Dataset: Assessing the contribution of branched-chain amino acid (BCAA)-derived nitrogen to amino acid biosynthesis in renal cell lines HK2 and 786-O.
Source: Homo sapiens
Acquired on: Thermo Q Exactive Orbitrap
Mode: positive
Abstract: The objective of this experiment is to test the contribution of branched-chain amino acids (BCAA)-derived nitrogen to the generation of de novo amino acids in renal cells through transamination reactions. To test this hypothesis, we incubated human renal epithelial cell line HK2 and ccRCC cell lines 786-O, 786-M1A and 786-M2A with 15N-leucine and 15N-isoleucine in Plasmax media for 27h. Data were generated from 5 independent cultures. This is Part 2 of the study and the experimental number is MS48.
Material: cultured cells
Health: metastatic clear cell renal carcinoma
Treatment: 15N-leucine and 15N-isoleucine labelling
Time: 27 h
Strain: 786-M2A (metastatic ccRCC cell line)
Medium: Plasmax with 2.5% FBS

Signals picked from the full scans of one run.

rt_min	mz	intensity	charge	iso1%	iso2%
4.55	118.066	1.7e5	-	-	-
4.55	216.058	1.5e5	-	-	-
4.55	418.315	1.1e5	-	-	-
4.58	133.082	1.5e5	-	-	-
4.60	272.124	2.0e5	-	-	-
4.60	257.073	1.2e5	-	-	-
4.60	132.085	1.1e5	-	-	-
4.60	269.087	1.0e5	-	-	-
4.60	332.095	1.0e5	-	-	-
4.60	372.232	9.1e4	-	-	-
4.60	179.106	8.6e4	-	-	-
4.60	406.201	8.6e4	-	-	-
4.60	425.364	8.6e4	-	-	-
4.60	98.096	8.3e4	-	-	-
4.62	212.084	1.9e5	-	-	-
4.62	158.081	1.9e5	-	-	-
4.62	137.045	1.8e5	-	-	-
4.62	115.094	1.6e5	-	-	-
4.62	133.084	1.4e5	-	-	-
4.62	105.953	1.4e5	-	-	-
4.64	123.055	1.2e6	-	-	-
4.64	213.122	5.9e5	1	15	-
4.64	157.060	2.0e5	-	-	-
4.64	115.075	1.1e5	-	-	-
4.66	133.105	1.0e6	-	-	-
4.66	399.211	9.1e4	-	-	-
4.66	176.989	8.6e4	-	-	-
4.68	164.091	1.7e5	-	-	-
4.68	186.112	9.9e4	-	-	-
4.71	100.112	9.7e5	-	-	-
4.73	156.174	8.0e5	1	13	-
4.73	177.054	1.9e5	-	-	-
4.73	194.022	9.2e4	-	-	-
4.75	175.071	1.8e5	-	-	-
4.75	104.107	1.3e5	-	-	-
4.75	141.091	1.1e5	-	-	-
4.75	151.057	8.8e4	-	-	-
4.77	104.052	5.8e5	-	-	-
4.77	168.945	1.4e5	-	-	-
4.77	199.180	9.8e4	-	-	-
4.79	102.055	1.7e5	-	-	-
4.79	316.187	9.2e4	-	-	-
4.81	139.050	6.9e5	-	-	-
4.81	155.053	9.9e4	-	-	-
4.83	234.014	1.3e5	-	-	-
4.83	159.065	9.1e4	-	-	-
4.85	274.909	1.1e5	-	-	-
4.85	129.077	9.5e4	-	-	-
4.85	333.188	8.9e4	-	-	-
4.88	88.075	6.1e5	-	-	-
4.90	283.164	1.2e5	-	-	-
4.92	227.102	9.9e4	-	-	-
4.94	98.984	5.9e5	-	-	-
4.94	138.054	4.5e5	-	-	-
4.94	222.096	1.5e5	-	-	-
4.94	194.048	1.5e5	-	-	-
4.94	261.089	1.0e5	-	-	-
4.94	164.136	9.0e4	-	-	-
4.96	270.180	8.3e4	-	-	-
5.00	355.024	1.9e5	-	-	-
5.00	164.066	1.1e5	-	-	-
5.00	348.027	8.5e4	-	-	-
5.03	205.086	3.2e5	-	-	-
5.03	187.999	1.3e5	-	-	-
5.03	112.069	9.3e4	-	-	-
5.05	204.086	3.5e5	-	-	-
5.05	205.088	2.5e5	-	-	-
5.05	460.147	1.6e5	-	-	-
5.05	186.076	1.4e5	-	-	-
5.05	235.153	1.1e5	-	-	-
5.07	132.080	6.6e5	-	-	-
5.07	118.065	5.9e5	1	9	-
5.07	144.080	5.7e5	1	12	15
5.07	139.017	4.4e5	-	-	-
5.07	246.123	2.3e5	-	-	-
5.07	170.059	2.3e5	-	-	-
5.07	147.983	2.0e5	-	-	-
5.07	224.112	1.8e5	-	-	-
5.07	143.072	1.5e5	-	-	-
5.07	214.119	1.1e5	-	-	-
5.07	189.066	1.1e5	-	-	-
5.07	172.169	9.7e4	-	-	-
5.07	215.138	8.7e4	-	-	-
5.09	227.078	1.1e6	1	17	-
5.09	243.052	3.2e5	-	-	-
5.09	206.094	3.1e5	-	-	-
5.09	246.094	2.7e5	-	-	-
5.09	445.163	2.3e5	1	16	-
5.09	212.084	2.1e5	-	-	-
5.09	409.185	2.0e5	-	-	-
5.09	218.091	1.2e5	-	-	-
5.09	443.227	1.0e5	-	-	-
5.11	250.050	5.3e5	1	6	-
5.11	130.065	4.6e5	-	-	-
5.11	416.183	3.8e5	1	27	-
5.11	157.075	2.9e5	-	-	-
5.11	158.083	2.9e5	-	-	-
5.11	315.157	2.5e5	-	-	-
5.11	188.077	2.3e5	-	-	-
5.11	475.131	2.2e5	-	-	-
